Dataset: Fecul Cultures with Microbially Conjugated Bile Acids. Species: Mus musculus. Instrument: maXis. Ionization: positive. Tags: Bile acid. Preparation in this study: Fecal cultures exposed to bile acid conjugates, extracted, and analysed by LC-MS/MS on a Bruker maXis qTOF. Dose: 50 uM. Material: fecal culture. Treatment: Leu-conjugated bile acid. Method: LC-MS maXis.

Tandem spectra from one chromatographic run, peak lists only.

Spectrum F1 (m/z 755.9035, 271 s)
197.1219 64
229.1531 999
230.1544 210
231.1616 59
245.1081 51
261.1219 56
263.1422 67
360.1969 137
371.1902 50
409.2122 114
437.2034 585
439.1934 60
459.7817 53
550.2838 260
551.2888 103
607.3095 106
608.3305 85
686.4026 92
687.3879 54
699.8704 50
745.4457 78
755.9003 145

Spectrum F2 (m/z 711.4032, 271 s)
183.1462 80
187.1072 102
199.1029 81
211.1421 118
227.1012 136
229.1518 101
231.1738 117
323.1777 153
326.1729 114
344.1781 999
345.1834 128
392.1867 286
393.1895 80
398.2483 111
473.2274 87
491.2579 102
496.3184 171
509.3235 82
589.3043 80
639.3478 132
640.3611 443
641.3815 188

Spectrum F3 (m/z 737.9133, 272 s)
157.1290 47
187.1358 47
197.1257 64
202.0818 42
215.1406 118
217.1357 50
229.1535 999
230.1568 241
244.1443 45
245.1098 72
264.1363 55
277.1682 45
279.1347 45
312.1502 49
330.1719 115
342.2448 46
402.2518 43
429.2457 47
439.2831 46
631.3461 42
736.3774 50
737.9146 98

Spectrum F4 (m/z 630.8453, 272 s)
187.1052 219
215.1004 119
229.1519 999
230.1556 135
344.1419 20
608.3042 21

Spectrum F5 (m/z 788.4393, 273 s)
102.0743 44
187.1411 113
188.1456 52
215.1323 124
216.1371 36
226.1602 44
229.1507 999
230.1544 166
231.0951 36
293.1323 37
396.1900 40
431.2101 130
432.2140 36
439.2945 37
463.1323 46
512.2691 46
530.2818 85
531.2816 55
608.3137 38
660.3156 81
674.8540 44
718.3280 38

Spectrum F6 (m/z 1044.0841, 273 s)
187.1042 25
244.1212 38
245.1105 999
246.1128 154
373.1702 95
486.2499 30
558.2780 26
583.3132 69
584.3124 35
683.4032 32
765.4229 34
827.4160 356
828.4245 159
829.4455 44
836.9344 26
922.5325 23
926.4706 64
927.4929 39
928.5148 24
982.4243 26
1020.2291 26
1044.0826 66

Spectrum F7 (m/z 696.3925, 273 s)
120.0821 33
197.1264 40
200.1365 245
201.1385 53
217.1353 27
228.1337 203
229.1412 38
245.1117 999
246.1135 157
308.2002 30
325.1864 34
342.1796 110
373.1667 28
455.2616 96
456.2689 45
472.2904 47
555.3258 50
583.3198 235
584.3287 54
585.3298 29
638.3551 69
682.3939 70

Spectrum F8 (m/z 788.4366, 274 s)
177.0961 26
187.1440 222
211.1489 41
213.1670 34
215.1407 271
229.1537 999
230.1521 114
245.1093 61
316.1837 86
427.2435 41
429.2372 28
431.2159 47
439.2975 100
440.3076 53
502.2995 32
530.2886 77
558.2927 40
609.3376 27
641.3316 38
659.3224 32
738.4035 26
788.4363 53

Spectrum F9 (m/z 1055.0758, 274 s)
245.1119 999
246.1157 128
247.1163 40
373.1712 115
453.2161 39
486.2322 39
583.3115 87
584.3625 30
591.3106 29
647.3135 65
682.3835 31
730.3671 35
827.4213 538
828.4249 234
829.4476 86
926.5204 58
927.5030 42
1043.5702 104
1044.0717 112
1044.5898 40
1045.0931 60
1055.0873 103

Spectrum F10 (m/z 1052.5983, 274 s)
125.0643 20
245.1131 999
246.1157 63
322.1424 39
373.1675 99
486.2509 36
535.3329 28
583.3204 36
584.3281 57
647.2968 23
827.4308 434
828.4359 178
829.4371 106
830.4349 24
865.4894 26
905.4720 46
926.4901 53
928.5071 31
1043.5918 38
1044.1093 58
1044.5951 43
1045.0684 29

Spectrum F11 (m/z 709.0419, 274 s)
155.1174 73
183.1142 129
187.1046 63
189.0699 62
199.1429 62
200.1388 999
201.1416 54
228.1330 420
229.1462 88
230.1558 47
245.1157 246
246.1198 44
299.1744 41
306.1478 67
325.1872 68
341.2191 40
405.2145 45
425.2120 64
455.2639 50
620.3364 46
632.3058 39
638.3552 81

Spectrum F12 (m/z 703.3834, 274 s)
118.0858 50
155.1165 48
175.1144 71
183.1114 76
199.1428 42
200.1389 567
202.1481 62
215.1385 43
228.1335 450
229.1371 78
244.1292 52
245.1131 999
246.1159 121
325.1935 68
342.1806 99
425.2002 50
455.2605 62
583.3242 171
584.3203 178
631.3080 59
638.3535 113
639.3655 44

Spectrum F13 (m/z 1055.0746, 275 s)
245.1117 999
246.1151 137
247.1189 32
322.1386 29
373.1710 72
374.1725 65
486.2445 31
535.3184 26
583.3271 105
584.3391 35
647.3099 41
648.3329 29
764.4320 27
827.4287 319
828.4301 211
829.4205 59
906.4363 27
1044.0719 33
1044.5673 26
1052.5602 91
1053.5326 42
1055.0753 106

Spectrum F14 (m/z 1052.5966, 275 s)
245.1107 999
246.1132 118
373.1672 105
486.2518 49
583.3213 73
584.3182 29
588.2963 26
647.3043 85
648.3071 23
765.4348 28
827.4247 492
828.4314 232
829.4407 56
830.4526 30
865.4779 34
905.3991 25
905.4462 54
926.4885 59
1018.4020 30
1034.9133 30
1044.0823 89
1044.5726 45

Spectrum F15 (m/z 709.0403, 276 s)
104.0533 43
137.0966 42
155.1168 63
183.1124 84
199.1470 42
200.1362 999
201.1364 131
202.1282 47
209.0878 53
228.1280 219
229.1406 204
230.1403 52
245.1119 365
304.1908 44
393.1794 45
413.1125 41
522.7498 41
583.3210 109
632.3112 72
632.9909 107
633.6631 54
640.3711 41

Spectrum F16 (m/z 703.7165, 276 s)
181.0971 44
200.1367 431
201.1426 73
217.1315 63
228.1347 262
229.1430 102
245.1103 999
246.1214 121
297.2061 46
314.1852 53
325.1857 94
337.1160 54
373.8427 45
393.1066 46
455.2677 98
467.2838 63
472.2976 61
509.2808 43
537.2922 47
583.3250 128
584.3223 93
585.3267 53

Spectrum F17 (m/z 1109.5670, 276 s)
126.0522 69
217.1317 102
245.1100 144
318.1741 81
326.1683 98
344.1834 87
471.2127 90
548.2739 249
549.2948 138
562.2947 155
563.2962 78
717.3553 84
792.3916 335
793.3892 267
863.4359 119
864.4446 117
887.4516 84
888.4729 163
1051.0488 79
1073.5563 95
1107.2325 88
1109.5603 999

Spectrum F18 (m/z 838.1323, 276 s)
228.1281 27
230.1542 23
245.1128 999
246.1147 82
247.1183 38
318.2015 22
326.1869 23
342.1752 31
356.1430 27
453.2361 23
455.2669 49
555.3563 28
583.3219 186
584.3220 49
624.3665 29
625.3629 47
636.3483 51
641.3691 29
653.3649 107
654.3661 65
827.4456 54
828.4338 39

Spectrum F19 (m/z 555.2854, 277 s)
120.0792 999
121.0814 146
123.0426 73
171.1199 82
217.1349 72
219.1490 304
223.1070 910
224.1068 106
227.1017 428
247.1427 471
296.1598 81
316.1677 153
318.1762 138
326.1721 277
342.1862 80
415.2371 113
443.2226 107
445.2430 87
471.2255 225
473.2307 150
534.3192 101
548.2697 75

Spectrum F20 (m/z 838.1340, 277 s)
86.0936 32
169.0896 32
200.1324 48
228.1329 50
245.1114 999
246.1121 95
340.1599 60
342.1752 36
373.1688 67
426.2276 36
455.2603 69
491.2511 40
538.3054 35
540.2759 63
583.3201 131
584.3232 63
636.3481 44
645.8868 37
653.3533 266
654.3473 79
827.4200 76
828.4252 70

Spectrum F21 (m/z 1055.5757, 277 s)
245.1123 999
246.1127 120
308.1967 55
322.1425 229
356.1427 54
373.1664 84
374.1632 78
583.3243 108
588.2963 137
589.2889 59
647.2925 183
775.3669 54
827.4269 573
828.4269 233
829.4333 118
905.4522 111
969.0184 72
969.5322 66
1033.6023 58
1052.5480 549
1053.5487 494
1055.5676 145

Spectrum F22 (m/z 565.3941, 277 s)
120.0813 137
132.0549 44
159.0945 38
175.0319 36
175.1169 152
183.1110 46
217.1280 80
219.1521 131
223.1054 39
229.1623 66
237.1725 44
245.1295 36
257.1882 47
273.0268 40
293.1259 38
308.1970 35
328.1700 37
352.9219 37
353.2487 39
389.2117 40
465.2067 51
565.3994 999

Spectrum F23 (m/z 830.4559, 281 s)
129.1017 104
175.1051 541
200.1375 592
201.1324 94
227.0992 96
228.1324 674
322.1421 999
323.1446 207
326.1738 124
342.1773 110
421.2138 135
528.7715 112
580.8371 124
583.3224 475
584.3299 151
615.3089 134
615.8074 81
630.3660 116
630.8640 153
647.3063 571
648.3101 160
809.4161 109

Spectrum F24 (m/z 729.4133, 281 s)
118.0839 78
175.0991 73
200.1397 464
201.1391 74
217.1313 73
227.0992 306
228.1304 447
229.1427 151
244.1342 71
247.1212 60
261.1599 64
326.1649 65
342.1745 61
343.1725 91
344.1790 999
345.1817 171
455.2629 114
467.2822 76
555.3276 96
583.3203 469
584.3226 190
638.3512 132

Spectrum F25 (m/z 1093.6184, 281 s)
204.0802 28
227.1048 36
242.1483 32
245.1389 26
285.0528 32
327.1665 38
344.1771 999
345.1722 133
346.1800 27
472.2473 77
473.2322 26
535.3208 48
585.3208 75
764.4310 39
926.5041 362
927.5018 212
928.4925 81
929.4882 33
929.5320 40
1025.5476 45
1052.4694 42
1062.5768 30

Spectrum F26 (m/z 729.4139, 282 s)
86.0939 52
118.0846 106
199.1067 126
200.1370 519
227.1020 177
228.1298 239
229.1103 89
229.1480 53
247.1280 83
296.1935 47
314.1870 69
326.1718 90
342.1790 138
344.1798 999
345.1796 68
472.2372 73
486.2708 74
583.3204 345
584.3273 131
638.3510 49
647.2995 65
682.3873 50

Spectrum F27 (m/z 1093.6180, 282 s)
165.0616 26
228.1297 37
344.1807 999
345.1820 207
346.1842 32
472.2421 87
473.2500 46
536.3448 27
583.3217 36
585.3192 55
725.4580 27
764.4196 38
765.4517 26
865.5020 38
926.5077 425
926.9525 37
927.5052 145
928.5126 53
978.6033 26
1026.5787 49
1056.1417 40
1070.3175 31

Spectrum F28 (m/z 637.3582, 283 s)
99.0785 69
147.0700 73
186.0947 57
187.1062 182
198.0884 61
215.0969 152
216.1064 55
228.1262 89
229.1497 300
243.1684 999
244.0916 63
244.1711 126
245.1693 62
263.1353 57
271.0867 62
413.1767 61
462.2898 62
480.0014 63
494.8700 62

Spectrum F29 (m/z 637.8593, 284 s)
137.0594 61
187.1037 239
189.0993 52
215.1003 52
228.1012 57
229.1526 254
243.1687 999
244.1699 105
324.1336 52
359.1490 52
364.2312 88
379.1690 52
436.2711 62
447.2547 58
458.1919 53
543.8270 52

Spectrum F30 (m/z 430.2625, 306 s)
97.0652 85
98.9856 112
149.1310 93
169.1010 89
171.1122 85
178.1286 81
189.1312 93
226.1802 104
232.1906 76
242.1698 95
253.1614 91
254.1601 78
259.1618 80
261.1534 84
263.1606 82
271.1738 76
279.1999 82
335.2372 104
354.2469 159
360.1537 85
410.2070 89
430.2626 999

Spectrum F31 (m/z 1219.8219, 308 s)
335.2332 26
353.2438 221
354.2484 62
371.2549 103
372.2592 24
389.2648 580
390.2690 141
391.2717 20
407.2759 90
795.5375 92
796.5369 40
813.5470 999
814.5512 542
815.5539 152
816.5594 25

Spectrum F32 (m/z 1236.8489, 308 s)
353.2448 59
389.2658 116
390.2684 29
407.2760 41
424.3030 999
425.3083 270
426.3077 37
429.2596 27
813.5485 288
814.5526 163
815.5568 46
830.5748 272
831.5789 149
832.5848 38
835.5320 86

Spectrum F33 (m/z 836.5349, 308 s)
353.2458 34
354.2505 23
389.2690 23
429.2586 999
430.2627 277
431.2662 55
447.2692 258
448.2722 78
836.5358 32

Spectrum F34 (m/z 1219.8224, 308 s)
335.2338 43
353.2442 275
354.2473 72
371.2553 135
372.2592 32
389.2650 684
390.2691 171
391.2705 22
407.2755 107
408.2775 31
795.5349 105
796.5381 58
813.5459 999
814.5490 542
815.5516 138
816.5560 24

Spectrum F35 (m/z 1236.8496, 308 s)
353.2467 64
389.2681 120
390.2714 33
407.2783 53
424.3045 999
425.3084 255
426.3114 39
429.2606 35
813.5505 272
814.5532 139
815.5586 38
830.5765 252
831.5811 134
832.5822 36
835.5325 88

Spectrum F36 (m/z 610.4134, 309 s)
245.1532 71
253.1542 23
271.1675 130
272.1714 23
285.1834 21
317.2234 29
335.2329 205
336.2356 38
353.2443 999
354.2483 240
355.2513 28
371.2546 436
372.2596 134
389.2661 559
390.2701 133
391.2711 21
407.2793 27

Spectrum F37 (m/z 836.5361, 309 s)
353.2469 39
354.2468 27
389.2664 26
429.2603 999
430.2621 252
431.2675 50
447.2692 261
448.2718 67

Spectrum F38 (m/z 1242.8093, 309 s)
353.2463 30
389.2596 51
390.2716 42
424.3026 304
425.3048 327
426.3085 77
429.2554 453
430.2604 105
447.2656 136
448.2672 31
813.5499 32
814.5482 58
815.5473 61
816.5594 28
830.5735 26
831.5730 81
832.5797 56
833.5723 27
835.5278 999
836.5304 579
837.5317 168
838.5403 29

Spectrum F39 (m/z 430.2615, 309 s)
106.0376 115
131.0861 118
134.1067 119
145.0966 100
159.1122 192
177.1221 101
199.1532 219
225.1556 162
227.1426 142
228.1379 198
241.1499 109
243.1415 104
246.1360 98
261.1441 110
297.1870 131
307.2474 172
335.1400 118
335.2358 169
353.2444 440
371.2488 97
423.1624 150
430.2617 999

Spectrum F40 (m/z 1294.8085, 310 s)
424.3045 70
425.3087 26
429.2571 137
430.2631 37
447.2621 34
482.2611 48
482.3534 20
487.2169 49
813.5666 27
830.5711 60
831.5767 88
832.5833 43
835.4559 27
835.5314 999
836.5356 474
837.5406 127
888.5268 92
889.5625 66
890.5389 36
891.5468 21
893.4931 110

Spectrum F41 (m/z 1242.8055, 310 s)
229.1570 28
335.2356 32
353.2460 50
372.2800 28
389.2711 50
407.2957 37
408.2798 43
424.3015 244
425.3085 165
426.3124 107
429.2587 803
430.2687 113
447.2681 104
813.5593 30
814.5645 66
815.5584 92
831.5845 57
832.5750 56
833.5837 42
835.5362 999
836.5328 708
837.5415 117

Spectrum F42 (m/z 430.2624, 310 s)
105.0669 193
107.0774 172
109.1010 242
119.0824 196
123.0790 317
132.0066 232
133.0584 187
143.0920 208
161.1301 229
171.0842 226
196.0966 223
225.1586 250
353.2458 187
430.2606 999

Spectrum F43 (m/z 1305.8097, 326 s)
355.2659 33
431.2742 157
432.2714 30
433.2858 31
489.2354 647
490.2326 129
491.2281 266
492.2352 66
839.5598 590
840.5645 584
841.5645 235
842.5630 47
861.5513 76
862.5307 28
863.5407 32
892.5726 31
894.5551 48
895.5401 37
897.5205 999
898.5251 467
899.5212 403
900.5242 151

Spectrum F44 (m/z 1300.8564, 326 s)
431.2780 87
484.3210 34
485.3295 31
489.2415 45
836.6045 30
839.5660 999
840.5665 490
841.5733 135
842.5617 49
892.5601 69
893.5635 23
894.5768 30
895.5986 20
897.5170 79

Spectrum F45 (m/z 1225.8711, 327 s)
355.2617 117
356.2653 31
373.2721 471
374.2748 128
391.2822 61
781.5587 21
799.5701 118
800.5732 64
817.5804 999
818.5837 537
819.5860 149
820.5940 22

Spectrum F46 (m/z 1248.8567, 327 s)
355.2597 38
373.2714 74
374.2768 51
426.3204 261
427.3210 255
428.3265 126
431.2740 376
432.2788 83
449.2821 27
817.5815 125
818.5849 290
819.5883 229
820.5879 80
834.6102 55
835.6063 167
836.6151 144
837.6212 48
839.5637 999
840.5677 523
841.5709 166
842.5782 26
855.5300 26

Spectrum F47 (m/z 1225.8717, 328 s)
355.2600 147
356.2634 36
373.2713 573
374.2743 157
391.2821 76
392.2854 21
781.5610 30
799.5699 139
800.5737 68
817.5807 999
818.5844 538
819.5881 143
820.5884 22

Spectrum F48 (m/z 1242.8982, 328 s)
355.2597 44
373.2716 136
374.2758 31
391.2821 25
426.3176 877
427.3205 219
428.3242 32
431.2753 28
799.5641 42
817.5744 999
818.5775 532
819.5839 141
820.5864 25
834.6001 590
835.6046 287
836.6077 92
839.5567 84

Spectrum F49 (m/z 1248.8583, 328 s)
356.2672 35
373.2722 93
374.2771 60
426.3199 361
427.3236 247
428.3286 107
431.2755 470
432.2802 120
433.2852 32
449.2833 35
817.5814 124
818.5878 357
819.5933 228
820.5983 88
834.6039 39
835.6119 152
836.6187 101
837.6275 41
839.5665 999
840.5703 528
841.5766 174
842.5676 31

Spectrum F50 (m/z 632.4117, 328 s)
102.0634 21
133.1003 27
193.1239 21
213.1615 32
221.1384 25
227.1825 23
295.1344 22
337.2468 40
355.2587 999
356.2634 269
357.2569 65
373.2706 413
374.2725 96
428.2646 75
431.2778 79
447.2423 35
448.2466 25
465.2559 106
466.2628 39
614.4182 22
623.8134 22
632.4137 37

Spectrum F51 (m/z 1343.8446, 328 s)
431.2730 83
839.5632 999
840.5677 479
841.5670 127
842.5898 25
937.5302 29
938.5424 20
1247.8479 26

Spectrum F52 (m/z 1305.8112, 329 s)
431.2827 61
432.2758 67
433.2946 24
484.2868 27
489.2324 697
490.2326 192
491.2302 169
492.2328 37
492.2573 39
839.5656 624
840.5691 523
841.5656 228
842.5815 90
861.5390 71
862.5521 41
893.5656 36
894.5590 38
895.5626 48
897.5246 999
898.5229 601
899.5225 382
900.5172 183

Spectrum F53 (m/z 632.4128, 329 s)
215.1785 67
223.0955 216
225.0748 57
227.1415 58
245.1530 61
284.1314 60
355.2650 999
356.2623 304
357.2717 62
373.2743 287
374.2780 142
391.2789 76
419.2531 55
426.3109 74
431.2682 108
432.2746 69
447.2354 62
465.2521 66
466.2617 59
483.2847 68
596.3798 61
614.3807 72

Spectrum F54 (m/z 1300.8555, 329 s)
431.2809 71
489.2292 87
839.5660 999
840.5657 453
841.5651 107
892.5700 79
894.5784 22
895.5767 37
897.5266 148
898.5269 53

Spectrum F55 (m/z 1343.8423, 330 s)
355.2598 30
423.2389 30
529.2472 31
619.2786 32
839.5588 999
840.5588 502
841.5611 177
937.5303 41
1088.8419 31

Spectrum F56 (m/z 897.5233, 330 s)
193.0681 47
209.0745 61
211.0964 54
251.1499 60
323.1429 62
325.1535 51
419.1320 46
431.2762 269
432.2882 100
437.2361 44
453.2560 114
469.2221 47
474.2331 55
487.1916 54
487.2262 44
489.2350 999
490.2363 360
491.2318 398
492.2354 163
840.5807 55
861.5630 51
862.5484 55

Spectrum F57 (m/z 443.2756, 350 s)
123.1131 51
131.0858 54
144.0893 52
149.0972 61
165.0495 64
187.1023 72
187.1338 46
209.0772 61
230.1225 55
237.1131 77
239.0906 54
239.1229 93
255.1653 45
265.1889 54
281.1649 46
443.2774 999

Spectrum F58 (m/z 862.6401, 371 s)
337.2545 23
369.2769 468
370.2806 134
387.2887 999
388.2914 244
389.2921 40
405.2992 200
406.3033 63
423.3103 88
424.3102 24
437.1903 31
440.3366 388
441.3400 92
445.2938 62
845.6184 53
846.6184 26

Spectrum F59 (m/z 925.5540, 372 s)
147.0776 30
369.2734 35
370.2816 32
387.2809 45
431.2677 30
433.2232 43
441.3278 29
445.2882 102
446.2922 132
465.2531 35
497.2297 31
499.2398 46
503.2487 999
504.2516 333
505.2446 375
506.1896 29
506.2583 94
561.2106 39
922.0124 340
922.9402 35
923.0045 106
924.0137 45

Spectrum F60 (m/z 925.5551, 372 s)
123.0443 49
137.0873 33
173.0755 62
251.1167 45
263.1607 38
329.1594 46
417.2173 39
445.2913 198
446.2902 89
447.3011 48
463.2758 49
475.2543 33
503.2482 999
504.2528 255
505.2439 329
506.2760 54
557.2926 33
869.6000 51
921.9169 46
922.0099 291
923.0043 176
925.5617 34

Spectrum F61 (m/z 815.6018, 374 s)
147.1137 21
184.0722 45
227.1445 23
337.2554 51
338.2531 38
357.2750 87
358.2757 32
369.2762 999
370.2781 269
371.2811 43
387.2868 785
388.2923 204
389.2877 24
405.2998 73
425.1740 24

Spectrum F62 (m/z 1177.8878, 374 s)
339.2662 26
357.2762 836
358.2796 212
359.2830 26
375.2869 428
376.2903 109
393.2978 55
767.5793 95
768.5846 46
785.5896 999
786.5934 550
787.5971 150

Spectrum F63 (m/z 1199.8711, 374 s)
415.2804 960
416.2840 255
417.2859 29
433.2912 167
434.2940 40
807.5747 999
808.5782 541
809.5808 138
